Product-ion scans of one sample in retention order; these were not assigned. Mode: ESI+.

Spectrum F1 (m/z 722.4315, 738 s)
m/z:
184.0688 327.7975 365.2036 480.3739 591.6650 592.4717 598.6580 602.4175 621.3375 623.4435 633.4412 634.4293 648.4457 661.5416 662.4090 663.2831 664.3987 669.3746 677.8339 678.8631 686.1493 687.5403 703.8107 704.6559 705.5166 713.4464 714.3049 722.4335
Intensity:
3 3 3 3 4 8 2 3 3 3 3 2 3 6 6 5 8 3 3 3 2 7 10 19 68 4 7 100

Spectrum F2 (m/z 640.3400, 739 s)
m/z:
255.1659 283.3051 284.1858 297.3535 311.3207 312.3788 367.3339 433.1605 434.1966 510.4012 552.5257 577.5261 580.4072 582.4300 583.3932 584.4313 596.3181 604.4376 605.4769 622.4527 623.5136 631.4683
Intensity:
3 16 2 2 4 4 3 6 6 4 4 3 6 4 3 12 3 3 4 19 100 4

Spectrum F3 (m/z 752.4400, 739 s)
m/z:
231.2029 299.1875 320.9199 353.2548 404.2867 408.1030 442.0012 548.4726 621.4108 622.4088 631.1552 636.3476 659.2073 664.3514 676.4963 691.9241 692.5959 693.7744 694.6527 696.2232 706.5964 708.5250 716.2386 717.5205 733.9249 734.8527 735.6686 743.9314
Intensity:
15 21 15 14 15 16 15 18 50 29 16 16 19 22 27 52 29 39 16 19 19 22 39 46 77 100 83 26

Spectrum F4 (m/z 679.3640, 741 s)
m/z:
194.1338 237.2020 269.2283 277.2014 291.2203 335.2551 421.1674 441.3954 477.4020 523.3271 535.3007 549.3527 551.5322 565.4081 574.7923 577.5162 579.3795 591.4649 605.4828 607.6799 617.5615 621.5387 623.3964 628.1245 632.3536 643.5469 661.5181 662.5308
Intensity:
19 29 23 19 28 17 40 19 20 18 20 17 18 30 21 28 20 26 37 19 25 61 24 19 31 24 61 100

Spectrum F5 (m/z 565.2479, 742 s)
m/z:
215.1310 241.2405 271.1523 279.1183 335.1521 453.1605 509.1825 547.4384 548.3302
Intensity:
4 4 10 5 17 6 100 5 3

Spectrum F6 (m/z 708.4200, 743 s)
m/z:
373.2085 393.2502 507.4616 519.6099 562.6588 577.6378 578.3804 587.2906 588.4390 592.8020 604.9902 608.4958 621.4119 623.3223 632.2954 646.6721 647.7891 648.5044 649.5074 650.5122 661.6216 663.7546 672.3544 673.4105 689.9206 690.6933 691.5396 699.7122
Intensity:
11 15 11 12 13 19 38 16 12 16 14 14 24 17 16 15 19 37 22 26 15 14 19 49 40 76 100 16

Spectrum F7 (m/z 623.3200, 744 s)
m/z:
147.1173 148.1207 189.1641 190.1675 223.0517 224.0559 239.0477 240.0508 244.9978 246.0003 279.1151 280.1180 295.1103 296.1142 321.0297 322.0313 352.1783 377.0926 378.0948 433.1549 434.1581 435.1609 454.1283 510.1924 566.2549 623.3179
Intensity:
10 5 2 2 3 2 3 2 11 2 2 2 4 3 5 2 2 8 8 45 68 15 2 2 3 100

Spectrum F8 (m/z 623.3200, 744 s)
m/z:
215.2027 216.1727 241.2138 242.2057 243.1789 271.2353 272.3347 273.2582 279.0857 280.1258 281.1945 335.2190 336.2094 337.2653 433.2329 434.2281 435.2467 454.2741 493.3463 509.2591 510.2772 511.2493 535.3636 563.5148 565.5525 566.3415 567.3245 605.4611
Intensity:
4 3 7 6 4 9 12 6 3 3 2 8 12 8 6 8 3 2 3 6 21 30 2 3 8 53 100 6

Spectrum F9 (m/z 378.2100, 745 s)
m/z:
97.0756 99.0629 101.1146 109.0777 113.1047 115.0297 117.1413 133.0060 141.1021 142.1691 153.1684 155.0977 157.0774 159.1393 231.1025 248.2246 280.1773 290.3340 301.1065 311.0922 315.2674 318.2901 320.3073 322.3398 343.3045 359.3612 360.2793 361.2209
Intensity:
43 56 19 10 33 44 8 7 21 14 9 10 46 10 9 13 8 13 9 11 11 23 8 7 25 19 100 80

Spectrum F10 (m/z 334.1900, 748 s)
m/z:
99.0158 101.1131 109.1435 111.0814 113.0858 115.0933 123.1136 127.0915 131.0643 141.1200 149.0647 153.1606 155.1209 157.0286 167.1339 169.1114 171.1973 187.0598 204.2460 215.0856 257.1152 267.3246 274.2046 276.2639 288.2230 298.9549 316.2515 317.1587
Intensity:
11 18 19 15 20 19 8 6 8 7 13 7 9 18 12 16 20 5 6 29 8 6 6 5 6 16 61 100

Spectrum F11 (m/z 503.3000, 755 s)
m/z:
133.0824 195.0873 281.1733 297.1663 309.3103 311.1458 313.1755 327.2711 353.3008 371.2308 373.2018 377.1725 383.2223 387.0877 415.2445 429.3676 441.5012 443.2070 445.2981 457.4232 459.3510 467.3672 468.3226 484.4526 485.3952 486.3239 494.2396 495.0095
Intensity:
6 6 6 9 5 9 6 8 6 10 13 10 6 6 21 8 7 21 12 9 9 16 7 9 100 83 7 14

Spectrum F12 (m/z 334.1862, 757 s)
m/z:
97.1101 99.0884 101.0550 109.0439 111.1181 113.0667 123.1003 124.9816 149.1734 155.1472 157.1183 165.1229 166.9285 169.1203 171.1783 204.2406 215.1060 221.2542 229.1297 243.1919 257.2610 274.2585 275.1504 292.3381 299.1509 306.1546 316.2169 317.2134
Intensity:
29 13 19 19 12 23 15 6 16 9 30 8 11 43 36 10 26 6 5 9 12 11 6 14 16 7 72 100

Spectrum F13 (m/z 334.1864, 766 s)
m/z:
101.1274 109.1367 111.1178 113.0974 115.1138 123.1250 125.1477 127.1152 139.1402 141.1678 149.0528 157.1004 159.1266 167.1561 169.1732 171.1711 187.0335 204.2621 215.2168 243.1656 257.1921 267.0093 274.3047 276.2392 288.2605 299.2263 316.1724 317.2169
Intensity:
27 12 14 16 22 13 14 6 8 9 8 30 6 20 29 16 12 8 28 9 13 6 9 9 9 18 75 100

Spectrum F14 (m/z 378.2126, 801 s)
m/z:
85.0975 97.0607 99.0677 111.1210 113.0328 115.1231 123.0390 131.1221 137.1175 141.1212 151.1346 153.1142 157.1030 227.2644 231.0119 248.1564 290.1002 311.1860 318.1663 320.3591 332.2639 336.2537 337.2168 342.3248 343.2263 359.3286 360.3034 361.2530
Intensity:
12 42 60 40 50 38 37 9 10 31 17 9 67 8 14 54 11 11 31 9 14 10 9 15 41 23 100 98

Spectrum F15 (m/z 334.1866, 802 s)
m/z:
99.1353 113.1324 123.1491 131.1036 145.1748 149.1973 153.1476 157.1606 161.0831 167.1302 169.1824 171.0271 191.2205 202.2259 204.2579 205.2062 215.2032 227.2289 229.2360 257.2076 271.2909 274.1429 276.2387 288.2430 299.3091 306.3193 316.1643 317.2201
Intensity:
13 11 9 9 3 7 8 18 3 9 19 22 3 4 4 3 25 3 5 5 4 11 7 5 16 7 67 100

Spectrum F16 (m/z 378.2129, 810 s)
m/z:
97.0598 99.0665 101.0530 111.1024 113.0922 115.1132 123.1273 125.1126 137.0410 139.0710 141.1091 142.1629 155.1236 157.1270 191.1741 195.2087 231.2673 248.0627 263.1989 264.1702 318.2272 320.3537 332.2116 342.1521 343.0848 350.2537 360.3079 361.2471
Intensity:
27 62 28 19 20 44 25 17 9 11 18 12 14 35 9 10 8 25 9 6 28 7 9 7 19 11 79 100

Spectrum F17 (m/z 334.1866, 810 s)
m/z:
97.0884 99.0959 109.0966 113.1192 115.1426 125.1521 131.0882 141.1646 149.0440 157.1471 167.1621 169.2069 171.1477 187.1849 193.2061 215.1428 225.1865 229.1307 257.2663 259.2062 267.2053 271.2337 274.2910 288.3438 290.0073 299.2542 316.2706 317.1984
Intensity:
24 16 18 20 25 5 8 13 21 22 20 20 20 9 5 35 5 8 9 6 7 5 19 6 5 21 63 100

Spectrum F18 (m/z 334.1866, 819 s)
m/z:
97.0868 99.1045 109.0336 111.0720 113.1202 115.0833 123.0870 125.1179 127.1064 131.1034 141.1604 149.1408 155.1209 156.9745 167.1128 169.0952 171.1223 173.1671 203.2056 204.1219 215.2009 227.1744 257.2807 271.0837 274.2827 299.2404 316.1622 317.1187
Intensity:
19 15 11 7 18 19 15 5 8 7 11 14 4 11 14 19 21 4 5 6 11 6 6 5 8 10 75 100

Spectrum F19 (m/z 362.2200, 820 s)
m/z:
97.0746 99.1184 101.0581 111.1497 113.1346 115.0834 125.1373 133.0752 141.1284 157.1315 165.0309 181.1606 215.1385 243.1861 257.7273 260.2052 271.2209 295.2559 302.2243 303.2264 304.3268 311.2412 316.3546 320.2059 327.2037 344.4034 345.2251 347.3995
Intensity:
12 21 16 7 14 11 3 4 6 14 4 8 4 6 4 4 4 5 11 3 4 4 4 5 15 40 100 4

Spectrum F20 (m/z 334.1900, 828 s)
m/z:
95.1113 97.0745 99.1241 101.1290 109.1238 111.0632 113.1519 115.1020 127.0292 141.1371 149.0955 153.1464 157.1093 167.1387 169.0982 171.0898 177.1763 189.1834 204.1561 215.0381 241.1241 257.2645 274.2004 292.3125 298.1588 299.1615 316.1886 317.1280
Intensity:
9 19 16 22 9 9 20 20 6 7 16 8 28 9 19 21 7 6 5 19 5 5 8 5 7 15 67 100

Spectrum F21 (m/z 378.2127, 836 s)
m/z:
95.1140 99.0609 101.0532 109.0914 111.1271 113.1054 115.1403 117.0806 123.0791 131.0843 133.1385 139.1408 141.1013 151.1351 157.0395 181.1732 195.1697 231.1151 248.1607 301.1588 315.2567 318.2394 336.3001 342.3380 343.1467 359.4314 360.2753 361.2074
Intensity:
17 43 29 9 19 32 41 9 24 8 9 9 16 8 42 10 12 10 22 10 9 24 9 12 14 17 100 95

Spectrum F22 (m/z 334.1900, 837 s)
m/z:
95.0932 97.0461 99.0934 101.0572 111.0549 113.1121 115.0840 121.1302 123.1111 137.1105 139.1691 141.1613 149.1447 155.0959 157.1661 169.1428 171.1430 187.2013 204.2098 215.1238 236.1018 274.1857 275.2209 288.1944 298.2420 299.1592 316.2859 317.1451
Intensity:
11 49 24 40 19 28 23 14 19 13 9 17 18 14 23 28 32 10 13 52 12 17 9 11 13 19 75 100

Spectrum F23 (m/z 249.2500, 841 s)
m/z:
118.1349 132.1256 187.1510 189.1686 191.2198 203.1484 207.2498 213.2611 221.2246 231.1591 232.1453
Intensity:
28 100 3 6 5 8 4 2 4 31 2

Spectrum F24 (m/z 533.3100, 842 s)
m/z:
253.1953 255.1666 305.1296 329.1797 333.2060 343.2085 347.1291 375.1172 401.3572 403.2422 413.1985 417.4212 419.3261 433.3212 445.2687 456.3512 457.3602 459.1813 473.1598 475.2386 477.2083 487.4114 489.3140 497.3537 498.2751 515.3331 516.3486 524.7996
Intensity:
5 8 4 5 4 5 5 5 4 19 5 6 5 7 16 5 5 4 31 21 5 5 5 13 13 100 29 69

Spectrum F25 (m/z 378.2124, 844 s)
m/z:
97.1261 99.0880 101.1294 109.0318 111.0972 113.1455 115.0958 137.1598 141.1657 142.1440 155.1115 157.1117 159.1278 169.1616 171.0912 177.1664 191.1401 248.2393 266.3236 290.2676 318.0414 327.2883 332.3311 334.2408 342.0643 343.2195 360.2770 361.1648
Intensity:
23 36 15 8 26 19 35 7 24 7 10 41 8 7 11 7 8 25 8 11 25 8 8 9 22 22 100 73

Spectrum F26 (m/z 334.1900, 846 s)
m/z:
97.0533 101.0357 109.1177 111.0511 113.0950 115.0916 123.1277 131.0968 141.1422 149.1010 155.1308 157.0490 160.1954 165.1023 167.0671 169.1680 171.1250 193.1242 204.2513 215.1055 220.9524 271.1843 274.2324 276.0841 299.1627 316.1745 317.1748 319.2380
Intensity:
19 28 11 11 21 15 12 5 9 12 6 20 4 5 7 15 25 6 4 25 4 8 10 8 13 46 100 5

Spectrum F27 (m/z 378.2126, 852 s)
m/z:
97.0591 99.0537 101.0687 109.0882 113.1320 123.0709 125.1198 137.1539 139.1386 141.1172 142.1266 155.0561 157.1179 231.2754 248.3060 264.9437 289.3027 290.2173 295.1828 301.1126 318.1278 320.2748 336.3370 342.3703 343.2547 360.2934 361.2140 369.4330
Intensity:
34 49 22 8 32 28 9 10 10 14 10 15 46 10 17 9 13 14 10 9 36 11 11 11 15 97 100 13

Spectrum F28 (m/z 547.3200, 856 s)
m/z:
291.2761 303.2616 305.1745 323.1621 341.4227 343.2621 357.2640 359.2797 361.2402 413.1403 417.2515 433.3558 435.3931 443.3761 445.3756 459.3526 470.4464 485.4742 487.3442 489.4053 501.3606 503.4159 511.5758 512.3782 528.5283 529.4683 530.4034 538.7732
Intensity:
4 4 8 5 4 6 5 6 5 5 25 8 5 6 5 10 4 5 18 12 8 5 16 8 18 100 54 8

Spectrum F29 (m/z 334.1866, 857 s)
m/z:
97.0806 99.0338 111.1408 113.0778 115.0992 123.0903 127.0669 130.9759 141.0484 149.1439 153.1620 157.1235 167.1482 169.0939 171.1554 183.1768 194.1865 204.1490 215.1095 222.2500 257.1601 274.1852 288.1241 291.9977 299.2596 306.3094 316.0985 317.1192
Intensity:
28 26 13 19 21 15 6 7 9 22 6 18 14 19 18 6 6 11 20 6 8 24 6 9 26 11 54 100

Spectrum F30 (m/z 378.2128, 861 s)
m/z:
97.0209 99.0690 109.0826 111.1379 113.1540 115.1568 123.0913 124.0494 139.1206 141.1432 142.1750 153.1481 155.1499 157.0885 159.1048 195.2189 214.8148 248.1931 301.1338 315.1925 318.2662 320.3148 327.1486 332.3333 334.3333 343.2008 360.1294 361.1479
Intensity:
25 28 7 13 16 18 11 4 4 21 5 7 5 32 4 8 4 20 6 6 16 5 4 5 11 12 100 62

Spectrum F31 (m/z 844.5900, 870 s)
m/z:
264.3332 369.1774 395.4147 439.3514 453.2876 502.4254 520.5544 543.4133 671.4535 682.4144 714.4747 724.6497 742.4318 750.9009 756.3561 758.9111 760.2947 783.1017 784.1194 784.7448 785.5761 786.3934 800.2936 808.5392 809.5655 826.0565 826.8283 827.6689
Intensity:
20 14 14 15 15 20 37 26 15 21 38 26 14 17 18 23 15 20 15 22 21 21 15 24 33 60 100 71

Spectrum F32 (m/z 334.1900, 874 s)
m/z:
101.0762 109.1444 113.1404 123.1450 125.0769 127.0693 131.0985 139.1797 141.1324 149.1113 151.1925 157.1583 167.2098 169.0724 171.1439 187.1491 215.2324 222.1875 246.2383 257.2391 258.1903 274.3139 275.1694 276.1660 299.2197 306.2226 316.3272 317.2355
Intensity:
44 9 37 11 12 9 7 6 13 26 9 44 14 27 24 13 27 6 6 12 6 19 6 14 15 6 94 100

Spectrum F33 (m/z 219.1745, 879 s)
m/z:
119.0834 123.1034 137.1338 144.9732 149.1649 159.0542 160.1449 163.2105 173.1471 177.0690 178.0482 179.2219 183.0680 191.2039 196.0990 201.1258 203.1906 219.1762
Intensity:
2 2 1 1 2 19 1 2 3 8 2 1 1 6 1 14 7 100

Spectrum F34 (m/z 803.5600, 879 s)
m/z:
97.0653 123.0412 171.0780 179.1115 184.0737 185.0767 219.1748 220.1780 221.1811 291.1447 334.6924 356.7673 413.2657 442.2357 731.9705
Intensity:
2 4 2 2 100 8 22 16 4 2 2 2 3 2 3

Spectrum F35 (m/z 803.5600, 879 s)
m/z:
184.0518 203.1784 204.2274 219.1774 220.1628 221.1390 413.3127 427.1798 505.4674 557.4290 561.4030 562.3910 615.4913 617.5242 657.5317 673.4466 674.4850 683.5897 729.6859 730.5101 743.3640 744.2292 745.5096 759.4903 768.6105 784.5812 785.7375 786.5915
Intensity:
8 3 3 100 79 16 16 3 3 2 7 4 3 3 2 9 2 5 6 12 9 2 4 3 4 9 44 63

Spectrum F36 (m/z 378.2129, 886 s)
m/z:
97.0699 99.0718 109.1304 111.0611 113.1209 115.0745 123.0296 125.1280 135.1522 137.1696 141.1877 142.1731 155.1197 157.0791 159.1768 195.1528 227.2160 231.1580 248.2062 290.1904 318.1214 320.2321 334.2726 342.2960 343.2169 359.3774 360.2961 361.2134
Intensity:
33 54 11 21 34 40 34 9 10 12 25 16 12 41 9 13 9 10 22 10 33 13 9 18 36 18 100 88

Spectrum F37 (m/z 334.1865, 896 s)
m/z:
97.0839 99.0435 113.0683 115.0870 125.1487 127.0531 131.0896 139.0663 149.1543 157.0991 167.2003 169.1408 171.2015 187.2428 204.2516 215.2531 233.2557 243.1376 247.2864 248.2211 257.3000 274.2465 276.2537 288.1178 299.1650 306.2588 316.2300 317.1755
Intensity:
26 18 18 13 6 5 6 5 28 19 13 29 18 12 5 25 5 6 4 5 5 11 5 7 28 5 82 100

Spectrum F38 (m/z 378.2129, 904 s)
m/z:
85.1208 95.1284 97.0824 99.0714 101.0723 109.0443 111.0968 113.0357 115.1085 123.1081 137.1484 141.0856 157.0697 159.1257 195.1814 220.1658 248.1208 275.0867 289.2546 290.2419 317.1078 318.2142 320.2378 332.3646 343.1577 359.3544 360.2834 361.1717
Intensity:
9 16 28 48 12 8 25 23 32 26 15 17 37 10 9 7 24 7 9 9 8 15 11 15 14 17 100 74

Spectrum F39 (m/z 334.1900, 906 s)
m/z:
97.0330 99.1222 101.1028 109.0771 111.1222 113.0911 115.1107 123.0780 137.0988 139.1178 141.0771 149.0370 153.1051 157.1600 167.0782 168.9032 171.0532 202.2552 215.1038 267.1393 274.2074 275.1292 288.2726 298.2542 299.1838 306.2744 316.2363 317.1606
Intensity:
27 24 25 15 9 30 29 15 8 8 8 16 8 21 18 25 27 11 34 8 23 8 9 8 18 8 89 100

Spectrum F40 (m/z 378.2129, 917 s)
m/z:
99.1254 101.0735 113.1427 115.1429 141.1583 142.1284 151.1401 155.1666 157.0545 159.1143 171.2028 173.1651 193.1278 195.0216 231.2886 248.1371 262.3100 290.3417 295.2313 301.1992 311.1313 318.1733 320.3030 332.4012 343.3074 359.3934 360.3611 361.2427
Intensity:
45 20 30 43 18 10 9 15 40 10 6 7 6 16 13 24 8 13 6 6 7 12 7 6 16 21 91 100

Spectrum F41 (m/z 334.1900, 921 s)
m/z:
95.1123 99.1235 101.1227 109.1392 111.1170 113.0420 115.0774 123.0463 127.1174 131.1365 141.1695 149.1031 157.1271 167.0534 169.1384 171.1799 187.1613 190.1943 215.1077 243.1457 257.1893 271.2559 274.0624 288.3406 299.2518 306.3018 316.2531 317.1701
Intensity:
8 14 22 10 13 14 22 10 6 10 7 13 18 17 18 25 5 5 26 9 4 7 18 7 9 5 69 100

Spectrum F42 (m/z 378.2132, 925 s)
m/z:
97.1331 99.0671 101.0987 111.0280 123.0373 125.0871 127.1415 129.0252 137.1679 141.0728 142.1160 157.1310 159.1464 195.2310 231.1156 235.0402 248.1063 290.1050 303.2575 311.3159 318.1899 319.2346 320.2285 332.1433 333.3304 343.1583 360.3004 361.2104
Intensity:
35 44 20 17 26 11 7 6 9 27 13 37 11 13 14 7 25 11 9 9 36 12 8 13 9 16 100 90

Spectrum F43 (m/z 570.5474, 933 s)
m/z:
123.1428 135.0931 225.2085 254.3130 271.2900 272.3069 311.3032 328.3501 496.5289 552.5118 553.4331
Intensity:
5 7 44 17 8 100 7 18 16 11 55

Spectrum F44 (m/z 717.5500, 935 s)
m/z:
184.0563 587.3837 593.6287 629.4271 657.3534 699.5640 700.6003
Intensity:
100 3 4 2 3 26 11

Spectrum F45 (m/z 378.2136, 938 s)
m/z:
95.1302 97.0943 99.1115 101.0739 113.0655 115.1041 123.1388 125.1421 131.1285 139.1395 141.1103 142.1841 157.1819 181.2153 195.1928 231.1924 248.2129 290.2589 301.1587 318.2143 319.3477 334.3691 336.2026 342.2470 343.2914 359.3434 360.2606 361.2578
Intensity:
14 31 47 19 31 25 18 14 7 9 23 12 32 8 14 9 31 9 7 18 10 12 9 14 23 20 100 84

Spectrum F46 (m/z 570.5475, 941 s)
m/z:
225.2020 272.3103 311.3503 328.3747 514.5541 552.5936 553.4976
Intensity:
44 100 5 18 6 7 38

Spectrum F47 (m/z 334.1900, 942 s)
m/z:
99.1241 101.1217 111.0410 115.0700 123.1002 131.0988 139.0600 141.1373 149.0576 155.1473 157.0890 159.0972 165.1597 169.1373 183.1208 187.1724 204.2013 215.1325 229.1947 238.2941 259.2540 274.1263 276.1921 283.1612 299.2504 306.1093 316.2932 317.1935
Intensity:
20 22 13 29 6 9 5 10 15 6 16 5 5 20 7 6 9 28 7 5 7 12 11 4 21 5 64 100

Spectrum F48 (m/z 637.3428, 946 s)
m/z:
281.1443 297.1106 311.1730 337.2414 353.3161 367.2457 375.1593 385.2395 417.1960 431.1967 431.8379 581.2978
Intensity:
2 2 5 4 5 11 41 4 4 100 2 7

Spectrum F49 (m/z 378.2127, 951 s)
m/z:
85.1105 94.9917 97.0712 99.0938 109.0496 113.0542 115.0987 123.1487 127.0724 139.0583 141.1066 157.1826 159.0513 165.1886 195.1548 196.0081 231.2156 248.1753 318.2633 327.2444 334.1569 336.1690 342.3232 343.1441 350.3332 359.3944 360.2593 361.1325
Intensity:
8 12 28 52 9 18 33 14 10 9 24 37 6 7 14 8 7 27 26 6 7 9 12 18 9 29 100 71

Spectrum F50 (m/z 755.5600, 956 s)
m/z:
125.0001 184.0737 185.0773 570.5483 638.4540
Intensity:
2 100 12 22 3

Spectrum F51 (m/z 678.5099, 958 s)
m/z:
184.0640 185.0337 186.0467 623.3885 661.4507 662.5508
Intensity:
100 16 5 3 18 3

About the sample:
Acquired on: LTQ Velos ETD
Run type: pooled QC
Method: LC-MS/MS lipidomics, positive mode
Dataset: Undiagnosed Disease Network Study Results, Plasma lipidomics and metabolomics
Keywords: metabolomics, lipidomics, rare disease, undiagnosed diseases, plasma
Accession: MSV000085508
